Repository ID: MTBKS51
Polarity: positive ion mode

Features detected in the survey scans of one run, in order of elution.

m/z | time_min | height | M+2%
230.991 | 0.96 | 1.0e2 | -
130.087 | 0.97 | 1.4e2 | -
277.023 | 0.98 | 3.9e1 | -
118.087 | 1.01 | 8.4e1 | -
277.027 | 1.05 | 3.3e1 | -
263.013 | 1.07 | 5.7e1 | -
175.025 | 1.09 | 3.3e1 | -
158.961 | 1.11 | 3.7e1 | -
229.957 | 1.17 | 6.8e1 | -
158.962 | 1.17 | 4.3e1 | -
269.970 | 1.17 | 3.4e1 | -
129.021 | 1.18 | 3.6e1 | -
177.041 | 1.20 | 1.1e2 | -
141.019 | 1.20 | 1.0e2 | -
405.979 | 1.20 | 5.2e1 | -
229.954 | 1.21 | 8.4e1 | -
256.083 | 1.21 | 7.3e1 | -
271.983 | 1.21 | 5.0e1 | -
124.041 | 1.22 | 6.3e1 | -
310.088 | 1.25 | 7.4e1 | -
158.962 | 1.26 | 6.6e1 | -
263.015 | 1.27 | 3.7e1 | -
118.087 | 1.29 | 1.6e2 | -
131.094 | 1.30 | 4.8e1 | -
277.034 | 1.31 | 5.4e1 | -
162.023 | 1.32 | 3.4e1 | -
205.033 | 1.34 | 4.8e1 | -
189.961 | 1.34 | 4.5e1 | -
128.953 | 1.37 | 5.5e1 | -
158.002 | 1.37 | 3.8e1 | -
155.978 | 1.41 | 4.9e1 | -
133.034 | 1.42 | 7.9e1 | -
346.049 | 1.42 | 4.8e1 | -
150.061 | 1.43 | 1.0e2 | -
172.978 | 1.43 | 4.2e1 | -
180.056 | 1.43 | 3.7e1 | -
251.067 | 1.43 | 3.3e1 | -
340.077 | 1.44 | 1.1e2 | -
362.004 | 1.44 | 5.7e1 | -
669.080 | 1.44 | 4.7e1 | -
233.060 | 1.45 | 1.3e2 | -
308.519 | 1.45 | 8.3e1 | -
668.068 | 1.45 | 5.3e1 | -
615.163 | 1.45 | 1.1e2 | 15
162.024 | 1.45 | 1.1e2 | -
290.083 | 1.45 | 3.5e1 | -
340.081 | 1.46 | 1.1e2 | -
308.594 | 1.46 | 5.2e1 | -
251.072 | 1.46 | 3.8e1 | -
361.004 | 1.47 | 5.0e1 | -
330.116 | 1.47 | 3.3e1 | -
664.107 | 1.48 | 9.1e1 | -
482.101 | 1.50 | 1.2e2 | -
332.134 | 1.50 | 3.5e1 | -
168.067 | 1.50 | 3.3e1 | -
158.005 | 1.51 | 4.7e1 | -
491.969 | 1.54 | 3.4e1 | -
358.096 | 1.55 | 5.6e1 | -
411.014 | 1.55 | 3.5e1 | -
196.049 | 1.56 | 6.7e1 | -
117.939 | 1.59 | 4.0e1 | -
135.948 | 1.59 | 3.4e1 | -
143.962 | 1.61 | 4.3e1 | -
130.051 | 1.63 | 9.6e1 | -
326.968 | 1.66 | 4.8e1 | -
228.008 | 1.66 | 3.4e1 | -
228.969 | 1.67 | 9.8e1 | -
211.964 | 1.67 | 8.9e1 | -
117.938 | 1.74 | 3.5e1 | -
277.066 | 1.78 | 3.5e1 | -
333.138 | 1.83 | 1.5e2 | -
470.105 | 1.83 | 5.6e1 | -
309.024 | 1.83 | 5.5e1 | -
231.086 | 1.84 | 4.1e1 | -
346.049 | 1.85 | 4.1e1 | -
355.073 | 1.87 | 8.9e1 | -
312.131 | 1.87 | 7.6e1 | -
275.562 | 1.87 | 3.9e1 | -
130.052 | 1.88 | 8.0e1 | -
136.078 | 1.88 | 7.0e1 | -
538.123 | 1.88 | 6.1e1 | -
485.121 | 1.88 | 5.2e1 | -
666.059 | 1.88 | 4.4e1 | -
308.578 | 1.88 | 3.7e1 | -
165.056 | 1.89 | 1.1e2 | -
241.156 | 1.89 | 4.8e1 | -
328.125 | 1.90 | 4.9e1 | -
166.075 | 1.91 | 5.1e1 | -
414.152 | 1.94 | 3.3e1 | -
138.094 | 2.00 | 6.1e1 | -
186.959 | 2.00 | 5.3e1 | -
158.004 | 2.01 | 9.1e1 | -
147.050 | 2.03 | 8.2e1 | -
102.129 | 2.07 | 4.2e1 | -
112.965 | 2.08 | 3.4e1 | -
191.956 | 2.11 | 3.8e1 | -
232.981 | 2.11 | 5.0e1 | -
186.961 | 2.16 | 5.3e1 | -
180.091 | 2.16 | 1.4e2 | -
186.958 | 2.20 | 6.6e1 | -
186.961 | 2.23 | 5.8e1 | -
319.047 | 2.26 | 4.8e1 | -
318.041 | 2.26 | 3.5e1 | -
303.083 | 2.27 | 5.7e1 | -
282.156 | 2.27 | 4.5e1 | -
538.124 | 2.29 | 1.5e2 | -
102.016 | 2.33 | 3.6e1 | -
146.064 | 2.36 | 1.1e2 | -
130.010 | 2.38 | 4.9e1 | -
209.047 | 2.39 | 1.4e2 | -
180.068 | 2.39 | 8.4e1 | -
186.959 | 2.39 | 6.6e1 | -
508.142 | 2.40 | 4.3e1 | -
164.072 | 2.42 | 1.5e2 | -
192.066 | 2.42 | 8.7e1 | -
125.024 | 2.44 | 8.2e1 | -
359.003 | 2.44 | 5.7e1 | -
358.000 | 2.44 | 7.3e1 | -
138.058 | 2.44 | 4.8e1 | -
112.968 | 2.47 | 3.7e1 | -
158.005 | 2.49 | 1.2e2 | -
182.978 | 2.49 | 4.1e1 | -
385.103 | 2.51 | 4.2e1 | -
127.041 | 2.52 | 8.0e1 | -
311.075 | 2.52 | 5.8e1 | -
109.030 | 2.52 | 3.3e1 | -
380.996 | 2.53 | 1.1e2 | -
328.088 | 2.53 | 1.1e2 | -
460.958 | 2.53 | 7.0e1 | -
148.027 | 2.53 | 6.5e1 | -
463.957 | 2.53 | 6.5e1 | -
240.054 | 2.55 | 1.0e2 | -
167.092 | 2.55 | 1.0e2 | -
236.133 | 2.57 | 9.9e1 | -
186.962 | 2.59 | 5.6e1 | -
371.001 | 2.63 | 1.1e2 | -
158.083 | 2.63 | 9.3e1 | -
341.039 | 2.63 | 4.2e1 | -
137.026 | 2.63 | 4.1e1 | -
341.046 | 2.64 | 3.9e1 | -
195.124 | 2.65 | 4.4e1 | -
194.086 | 2.67 | 1.0e2 | -
132.085 | 2.67 | 4.8e1 | -
220.119 | 2.70 | 1.1e2 | -
154.988 | 2.71 | 3.6e1 | -
125.025 | 2.73 | 1.4e2 | -
128.954 | 2.76 | 7.8e1 | -
283.079 | 2.81 | 5.4e1 | -
400.144 | 2.82 | 4.7e1 | -
225.078 | 2.82 | 3.6e1 | -
102.015 | 2.83 | 4.3e1 | -
186.958 | 2.87 | 7.4e1 | -
192.143 | 2.90 | 1.2e2 | -
112.967 | 2.90 | 4.2e1 | -
130.969 | 2.97 | 9.4e1 | -
113.966 | 2.98 | 1.5e2 | -
111.021 | 3.01 | 4.9e1 | -
310.162 | 3.01 | 3.6e1 | -
314.942 | 3.03 | 3.8e1 | -
913.026 | 3.03 | 3.6e1 | -
897.021 | 3.04 | 6.6e1 | -
819.062 | 3.04 | 3.6e1 | -
767.955 | 3.04 | 1.5e2 | 47
1091.029 | 3.04 | 1.5e2 | 47
294.101 | 3.04 | 1.2e2 | -
422.057 | 3.04 | 1.1e2 | -
507.943 | 3.04 | 1.1e2 | 35
959.156 | 3.04 | 1.0e2 | -
1184.183 | 3.04 | 9.0e1 | -
654.007 | 3.04 | 8.9e1 | -
779.135 | 3.04 | 7.6e1 | -
539.120 | 3.04 | 6.7e1 | -
638.034 | 3.04 | 5.5e1 | -
737.999 | 3.04 | 5.3e1 | -
147.033 | 3.04 | 4.9e1 | -
1240.103 | 3.04 | 4.9e1 | -
670.989 | 3.04 | 4.3e1 | -
745.134 | 3.04 | 3.3e1 | -
376.071 | 3.05 | 1.2e2 | -
766.947 | 3.05 | 1.0e2 | -
1090.023 | 3.05 | 9.3e1 | -
897.011 | 3.05 | 6.6e1 | -
358.098 | 3.05 | 6.5e1 | -
1105.227 | 3.05 | 5.4e1 | -
1159.030 | 3.05 | 5.0e1 | -
899.008 | 3.05 | 4.9e1 | -
1186.179 | 3.05 | 4.6e1 | -
130.070 | 3.05 | 4.6e1 | -
1220.069 | 3.05 | 3.9e1 | -
454.027 | 3.05 | 3.4e1 | -
196.048 | 3.06 | 8.0e1 | -
134.049 | 3.06 | 3.8e1 | -
460.000 | 3.07 | 5.7e1 | -
444.020 | 3.07 | 3.2e1 | -
916.031 | 3.08 | 4.9e1 | -
250.147 | 3.15 | 1.3e2 | -
186.958 | 3.17 | 7.1e1 | -
413.138 | 3.20 | 5.0e1 | -
191.035 | 3.21 | 8.6e1 | -
102.015 | 3.21 | 4.8e1 | -
141.961 | 3.29 | 9.6e1 | -
130.009 | 3.29 | 5.2e1 | -
501.978 | 3.32 | 9.6e1 | -
259.122 | 3.32 | 6.3e1 | -
401.097 | 3.32 | 4.9e1 | -
283.173 | 3.32 | 4.7e1 | -
506.977 | 3.32 | 3.8e1 | -
871.068 | 3.33 | 1.1e2 | -
504.981 | 3.33 | 1.0e2 | -
950.018 | 3.33 | 7.9e1 | -
449.062 | 3.33 | 7.4e1 | -
254.107 | 3.33 | 7.1e1 | -
665.023 | 3.33 | 5.3e1 | -
189.052 | 3.33 | 4.7e1 | -
548.023 | 3.34 | 9.8e1 | -
863.203 | 3.34 | 9.0e1 | -
209.058 | 3.34 | 9.0e1 | -
239.050 | 3.34 | 6.6e1 | -
368.098 | 3.34 | 6.0e1 | -
367.089 | 3.34 | 5.6e1 | -
184.116 | 3.34 | 5.5e1 | -
996.080 | 3.34 | 3.3e1 | -
279.135 | 3.36 | 4.7e1 | -
102.016 | 3.39 | 5.0e1 | -
154.987 | 3.41 | 3.9e1 | -
225.078 | 3.42 | 1.2e2 | -
440.033 | 3.42 | 1.0e2 | -
354.004 | 3.42 | 6.5e1 | -
903.263 | 3.46 | 5.4e1 | -
249.089 | 3.48 | 1.3e2 | -
182.975 | 3.50 | 3.6e1 | -
158.004 | 3.51 | 1.1e2 | -
369.115 | 3.53 | 9.2e1 | -
757.201 | 3.54 | 6.7e1 | -
277.164 | 3.61 | 1.5e2 | -
102.015 | 3.61 | 5.2e1 | -
186.959 | 3.63 | 7.6e1 | -
182.974 | 3.64 | 3.6e1 | -
369.115 | 3.67 | 1.2e2 | -
111.985 | 3.69 | 3.9e1 | -
154.988 | 3.70 | 4.8e1 | -
353.133 | 3.70 | 5.7e1 | -
489.988 | 3.73 | 1.3e2 | -
440.142 | 3.73 | 1.0e2 | -
176.059 | 3.73 | 8.9e1 | -
488.991 | 3.73 | 5.0e1 | -
210.064 | 3.73 | 4.9e1 | -
372.111 | 3.73 | 4.5e1 | -
411.030 | 3.73 | 3.6e1 | -
111.980 | 3.78 | 3.4e1 | -
112.967 | 3.80 | 3.8e1 | -
674.114 | 3.81 | 6.7e1 | -
487.046 | 3.82 | 1.5e2 | -
800.184 | 3.82 | 1.5e2 | -
409.105 | 3.82 | 1.4e2 | -
175.041 | 3.82 | 1.2e2 | -
414.079 | 3.82 | 9.8e1 | -
378.019 | 3.82 | 9.3e1 | -
549.170 | 3.82 | 8.7e1 | -
174.971 | 3.82 | 6.9e1 | -
792.225 | 3.82 | 6.5e1 | -
233.086 | 3.82 | 6.4e1 | -
829.153 | 3.82 | 6.4e1 | -
325.111 | 3.82 | 6.2e1 | -
811.177 | 3.82 | 5.7e1 | -
328.027 | 3.82 | 4.8e1 | -
459.056 | 3.83 | 5.1e1 | -
406.093 | 3.83 | 3.7e1 | -
921.094 | 3.85 | 7.5e1 | -
452.029 | 3.86 | 1.0e2 | -
383.119 | 3.86 | 6.6e1 | -
398.114 | 3.86 | 4.8e1 | -
385.109 | 3.86 | 4.5e1 | -
177.078 | 3.86 | 4.2e1 | -
382.098 | 3.86 | 5.8e1 | -
403.116 | 3.86 | 5.5e1 | -
469.148 | 3.86 | 3.7e1 | -
595.161 | 3.87 | 3.9e1 | -
128.955 | 3.89 | 6.2e1 | -
773.196 | 3.91 | 3.9e1 | -
741.205 | 3.96 | 1.4e2 | -
411.083 | 3.96 | 7.8e1 | -
386.115 | 3.96 | 5.9e1 | -
440.036 | 3.97 | 1.4e2 | -
810.113 | 3.97 | 1.3e2 | -
425.081 | 3.97 | 9.5e1 | -
441.042 | 3.97 | 8.0e1 | -
224.071 | 3.97 | 5.6e1 | -
338.011 | 3.97 | 5.0e1 | -
333.037 | 3.97 | 4.4e1 | -
665.082 | 3.97 | 3.7e1 | -
418.163 | 3.97 | 6.0e1 | -
595.160 | 3.97 | 5.7e1 | -
781.164 | 3.97 | 4.8e1 | -
530.209 | 3.98 | 1.1e2 | -
538.184 | 4.00 | 6.0e1 | -
186.961 | 4.01 | 6.1e1 | -
355.121 | 4.01 | 4.6e1 | -
149.098 | 4.01 | 3.7e1 | -
102.013 | 4.02 | 3.9e1 | -
787.218 | 4.04 | 5.3e1 | -
154.993 | 4.04 | 4.2e1 | -
182.977 | 4.08 | 3.7e1 | -
102.015 | 4.09 | 5.5e1 | -
186.958 | 4.10 | 8.0e1 | -
207.067 | 4.14 | 6.6e1 | -
154.989 | 4.14 | 3.8e1 | -
354.117 | 4.15 | 7.7e1 | -
1343.320 | 4.16 | 1.3e2 | 32
141.962 | 4.17 | 9.0e1 | -
758.200 | 4.17 | 4.5e1 | -
193.051 | 4.18 | 3.4e1 | -
111.982 | 4.22 | 3.3e1 | -
110.019 | 4.23 | 3.6e1 | -
433.109 | 4.24 | 1.4e2 | -
162.057 | 4.25 | 3.5e1 | -
340.157 | 4.26 | 1.1e2 | -
231.051 | 4.26 | 7.2e1 | -
127.040 | 4.26 | 7.0e1 | -
377.048 | 4.26 | 6.3e1 | -
417.067 | 4.27 | 6.7e1 | -
376.044 | 4.27 | 5.9e1 | -
449.100 | 4.29 | 7.5e1 | -
237.192 | 4.33 | 8.0e1 | -
170.119 | 4.33 | 6.0e1 | -
772.251 | 4.35 | 3.3e1 | -
113.965 | 4.35 | 1.5e2 | -
741.204 | 4.35 | 1.3e2 | -
575.168 | 4.35 | 1.1e2 | -
112.017 | 4.35 | 3.4e1 | -
369.187 | 4.37 | 5.4e1 | -
207.138 | 4.38 | 7.5e1 | -
151.076 | 4.38 | 3.7e1 | -
112.967 | 4.38 | 3.5e1 | -
520.324 | 4.39 | 4.3e1 | -
182.976 | 4.39 | 3.7e1 | -
512.193 | 4.41 | 3.9e1 | -
741.204 | 4.43 | 1.2e2 | -
130.066 | 4.44 | 1.1e2 | -
421.009 | 4.44 | 8.1e1 | -
532.988 | 4.44 | 3.7e1 | -
423.050 | 4.45 | 8.5e1 | -
452.028 | 4.45 | 8.0e1 | -
208.085 | 4.45 | 6.8e1 | -
205.045 | 4.45 | 5.8e1 | -
815.318 | 4.46 | 5.2e1 | -
514.210 | 4.46 | 3.9e1 | -
186.959 | 4.52 | 8.1e1 | -
741.205 | 4.52 | 6.8e1 | -
440.105 | 4.55 | 1.4e2 | -
225.149 | 4.55 | 1.2e2 | -
189.128 | 4.55 | 4.1e1 | -
141.961 | 4.56 | 1.0e2 | -
575.160 | 4.57 | 4.4e1 | -
112.967 | 4.57 | 3.7e1 | -
130.007 | 4.57 | 5.0e1 | -
575.170 | 4.57 | 3.8e1 | -
528.054 | 4.59 | 1.1e2 | -
1210.219 | 4.59 | 4.8e1 | -
1065.165 | 4.59 | 3.7e1 | -
632.068 | 4.60 | 1.1e2 | -
528.048 | 4.60 | 1.1e2 | -
1064.163 | 4.60 | 3.3e1 | -
102.015 | 4.62 | 5.2e1 | -
172.133 | 4.62 | 4.8e1 | -
154.989 | 4.63 | 3.8e1 | -
977.353 | 4.63 | 3.4e1 | -
219.103 | 4.68 | 6.7e1 | -
540.232 | 4.68 | 4.1e1 | -
110.019 | 4.69 | 4.4e1 | -
783.288 | 4.69 | 4.4e1 | -
130.010 | 4.71 | 6.3e1 | -
112.017 | 4.71 | 3.6e1 | -
128.953 | 4.74 | 8.4e1 | -
111.984 | 4.76 | 4.2e1 | -
450.192 | 4.78 | 9.2e1 | -
442.132 | 4.78 | 5.4e1 | -
437.171 | 4.78 | 4.6e1 | -
472.056 | 4.79 | 1.0e2 | -
155.071 | 4.79 | 8.7e1 | -
442.124 | 4.79 | 5.1e1 | -
123.045 | 4.79 | 4.5e1 | -
355.115 | 4.79 | 4.3e1 | -
186.959 | 4.81 | 8.4e1 | -
154.993 | 4.83 | 4.0e1 | -
413.011 | 4.86 | 7.7e1 | -
351.009 | 4.86 | 7.3e1 | -
664.102 | 4.86 | 3.7e1 | -
363.066 | 4.87 | 1.4e2 | -
1059.125 | 4.87 | 1.3e2 | -
719.091 | 4.87 | 1.2e2 | -
1073.139 | 4.87 | 1.1e2 | -
619.060 | 4.87 | 1.1e2 | -
394.011 | 4.87 | 9.3e1 | -
733.069 | 4.87 | 8.8e1 | -
412.005 | 4.87 | 8.8e1 | -
739.061 | 4.87 | 8.5e1 | -
601.047 | 4.87 | 6.4e1 | -
1048.169 | 4.87 | 6.0e1 | -
373.075 | 4.87 | 6.0e1 | -
